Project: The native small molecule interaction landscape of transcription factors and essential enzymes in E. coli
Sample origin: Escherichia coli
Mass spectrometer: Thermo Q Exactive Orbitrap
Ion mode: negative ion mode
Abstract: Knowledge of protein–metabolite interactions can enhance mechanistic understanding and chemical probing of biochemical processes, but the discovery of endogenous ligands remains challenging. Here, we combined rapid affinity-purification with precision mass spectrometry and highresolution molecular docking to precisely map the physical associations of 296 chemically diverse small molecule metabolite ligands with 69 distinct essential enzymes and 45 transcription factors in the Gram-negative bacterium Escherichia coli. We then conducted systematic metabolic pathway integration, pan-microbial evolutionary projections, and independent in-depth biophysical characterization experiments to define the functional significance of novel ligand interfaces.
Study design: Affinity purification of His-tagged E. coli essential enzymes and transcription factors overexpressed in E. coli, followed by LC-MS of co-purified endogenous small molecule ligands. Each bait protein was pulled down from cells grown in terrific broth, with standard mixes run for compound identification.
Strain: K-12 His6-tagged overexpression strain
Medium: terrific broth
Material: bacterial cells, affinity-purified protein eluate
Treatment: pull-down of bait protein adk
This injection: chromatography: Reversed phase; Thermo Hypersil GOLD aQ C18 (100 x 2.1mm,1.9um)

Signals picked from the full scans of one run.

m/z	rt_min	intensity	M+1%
825.225	1.13	3.0e5	-
789.737	1.13	2.8e5	73
898.204	1.13	2.7e5	66
522.863	1.13	2.7e5	-
242.947	1.13	2.4e5	-
931.190	1.13	2.4e5	-
820.717	1.13	2.4e5	-
706.778	1.13	2.2e5	-
800.721	1.13	2.1e5	-
705.771	1.13	2.0e5	-
877.221	1.13	2.0e5	-
966.672	1.13	2.0e5	-
1354.546	1.13	1.9e5	-
1107.294	1.13	1.9e5	-
580.311	1.13	1.8e5	94
860.380	1.13	1.7e5	-
909.034	1.13	1.7e5	-
886.726	1.13	1.6e5	-
1215.595	1.13	1.6e5	-
1004.168	1.13	1.5e5	-
246.942	1.13	1.5e5	-
1184.612	1.13	1.4e5	-
612.796	1.15	7.7e6	11
440.860	1.15	6.5e6	5
506.831	1.15	4.9e6	6
546.824	1.15	4.7e6	7
122.966	1.15	4.6e6	-
559.813	1.15	2.2e6	32
184.967	1.15	1.9e6	-
468.854	1.15	1.4e6	-
480.852	1.15	1.4e6	-
844.720	1.15	1.3e6	16
526.827	1.15	5.7e5	-
613.297	1.15	5.2e5	-
314.899	1.15	5.0e5	-
739.257	1.15	4.5e5	71
692.781	1.15	4.2e5	-
694.756	1.15	3.2e5	39
560.315	1.15	3.2e5	-
714.753	1.15	3.1e5	-
767.736	1.15	3.1e5	-
661.771	1.15	2.8e5	-
1195.599	1.15	2.4e5	-
354.892	1.15	2.3e5	-
1162.611	1.15	2.2e5	-
119.052	1.15	1.8e5	-
647.291	1.15	1.6e5	92
906.684	1.15	1.6e5	-
630.784	1.15	1.6e5	-
931.022	1.15	1.4e5	171
626.809	1.15	1.4e5	-
400.867	1.17	1.8e7	5
228.931	1.17	1.6e7	-
334.896	1.17	1.5e7	4
268.924	1.17	8.8e6	-
367.881	1.17	6.1e6	5
294.903	1.17	5.4e6	-
347.885	1.17	4.7e6	5
312.914	1.17	1.6e6	-
453.849	1.17	8.7e5	-
401.369	1.17	6.3e5	-
348.387	1.17	4.5e5	51
641.775	1.17	4.3e5	-
555.806	1.17	3.9e5	-
449.843	1.17	3.0e5	-
608.788	1.17	3.0e5	-
387.878	1.17	3.0e5	-
588.793	1.17	2.8e5	-
670.755	1.17	2.4e5	-
343.896	1.17	2.3e5	-
335.397	1.17	2.0e5	-
408.883	1.17	1.9e5	-
389.876	1.17	1.8e5	-
484.849	1.21	5.3e5	-
396.861	1.21	3.5e5	-
429.846	1.21	1.9e5	-
125.899	1.21	1.7e5	-
140.977	1.23	1.4e6	-
165.040	1.23	1.3e6	6
368.383	1.23	5.1e5	-
272.921	1.23	4.2e5	-
269.927	1.23	2.5e5	-
198.936	1.23	1.4e5	-
162.959	1.25	1.4e7	1
188.938	1.25	3.7e6	3
134.893	1.25	1.9e6	-
202.952	1.25	1.2e6	-
136.890	1.25	6.0e5	-
229.934	1.25	4.3e5	-
376.864	1.25	3.1e5	-
436.844	1.25	3.0e5	-
277.924	1.25	3.0e5	-
370.872	1.25	3.0e5	-
230.935	1.25	2.4e5	-
135.893	1.25	2.2e5	-
295.906	1.25	1.9e5	-
304.900	1.25	1.8e5	-
211.952	1.25	1.5e5	-
166.039	1.25	1.4e5	-
206.949	1.27	1.5e6	-
